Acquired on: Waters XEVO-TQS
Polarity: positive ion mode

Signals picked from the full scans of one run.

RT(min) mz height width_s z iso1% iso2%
1.58 228.199 7.6e6 10 - - -
1.58 228.135 7.2e6 12 - - -
1.58 227.943 7.0e6 12 - - -
1.58 228.391 6.4e6 10 - - -
1.58 227.815 6.2e6 8 - - -
1.58 227.879 6.1e6 12 - - -
1.58 126.189 5.1e6 27 - - -
1.58 228.455 4.9e6 20 - - -
1.58 113.893 4.8e6 47 - - -
1.58 128.302 4.8e6 90 - - -
1.58 126.061 4.5e6 65 - - -
1.58 127.085 4.4e6 41 - - -
1.58 126.253 4.1e6 47 - - -
1.58 150.139 4.0e6 90 - - -
1.58 127.726 4.0e6 49 - - -
1.58 149.819 3.9e6 165 - - -
1.58 228.519 3.9e6 12 - - -
1.58 178.956 3.4e6 53 - - -
1.58 129.071 3.2e6 35 - - -
1.58 127.149 3.1e6 49 - - -
1.58 101.277 2.9e6 55 - - -
1.58 116.711 2.7e6 14 - - -
1.58 182.350 2.7e6 31 - - -
1.58 125.676 2.6e6 24 - - -
1.58 143.031 2.3e6 18 - - -
1.61 226.598 1.1e7 8 - - -
1.61 139.189 3.4e6 20 - - -
1.61 158.080 2.9e6 37 - - -
1.61 129.135 2.8e6 51 - - -
1.61 209.181 2.0e6 12 - - -
1.65 113.765 3.5e6 45 - - -
1.65 179.148 3.5e6 59 - - -
1.65 181.582 2.7e6 18 - - -
1.65 178.828 2.6e6 12 - - -
1.65 349.025 2.4e6 22 - - -
1.65 157.824 2.3e6 20 - - -
1.65 143.223 2.1e6 12 - - -
1.68 283.075 1.3e7 12 - - -
1.68 283.139 1.2e7 12 - - -
1.68 282.947 1.1e7 10 - - -
1.68 283.331 1.1e7 18 - - -
1.68 283.395 9.9e6 8 - - -
1.68 282.883 9.9e6 8 - - -
1.68 283.267 9.9e6 8 - - -
1.68 283.011 9.7e6 8 - - -
1.68 283.203 9.1e6 8 - - -
1.68 282.819 8.4e6 12 - - -
1.68 195.157 7.6e6 18 - - -
1.68 194.837 6.9e6 14 - - -
1.68 194.645 5.1e6 18 - - -
1.68 223.717 5.1e6 49 - - -
1.68 194.709 4.7e6 18 - - -
1.68 113.957 4.4e6 94 - - -
1.68 349.282 3.6e6 16 - - -
1.68 96.986 2.9e6 27 - - -
1.68 199.319 2.8e6 18 - - -
1.68 349.089 2.8e6 20 - - -
1.68 222.500 2.7e6 24 - - -
1.68 410.043 2.6e6 14 - - -
1.68 171.912 2.4e6 16 - - -
1.68 98.011 2.3e6 16 - - -
1.68 157.952 2.2e6 31 - - -
1.68 281.026 2.2e6 20 - - -
1.72 131.120 1.7e7 37 - - -
1.72 131.184 1.4e7 39 - - -
1.72 130.864 1.4e7 39 - - -
1.72 130.928 1.4e7 39 - - -
1.72 131.056 1.3e7 45 - - -
1.72 131.376 9.4e6 16 - - -
1.72 195.221 7.8e6 16 - - -
1.72 195.029 7.6e6 20 - - -
1.72 130.608 7.3e6 41 - - -
1.72 195.285 7.0e6 12 - - -
1.72 131.440 6.8e6 41 - - -
1.72 110.819 6.7e6 55 - - -
1.72 195.349 6.0e6 18 - - -
1.72 194.901 5.7e6 20 - - -
1.72 195.093 5.5e6 22 - - -
1.72 194.965 5.2e6 22 - - -
1.72 127.918 4.8e6 90 - - -
1.72 194.581 4.0e6 20 - - -
1.72 221.668 2.4e6 18 - - -
1.75 110.947 1.0e7 12 - - -
1.75 111.075 9.2e6 27 - - -
1.75 111.267 8.9e6 14 - - -
1.75 111.331 8.8e6 27 - - -
1.75 111.011 8.5e6 14 - - -
1.75 111.139 8.2e6 12 - - -
1.75 111.203 8.1e6 31 - - -
1.75 110.755 7.9e6 29 - - -
1.75 110.883 7.6e6 73 - - -
1.75 110.627 6.2e6 43 - - -
1.75 112.228 5.8e6 20 - - -
1.75 112.164 5.5e6 53 - - -
1.75 194.773 5.5e6 16 - - -
1.75 128.046 5.3e6 69 - - -
1.75 113.061 4.9e6 82 - - -
1.75 195.413 4.8e6 18 - - -
1.75 113.125 4.6e6 55 - - -
1.75 85.203 4.6e6 73 - - -
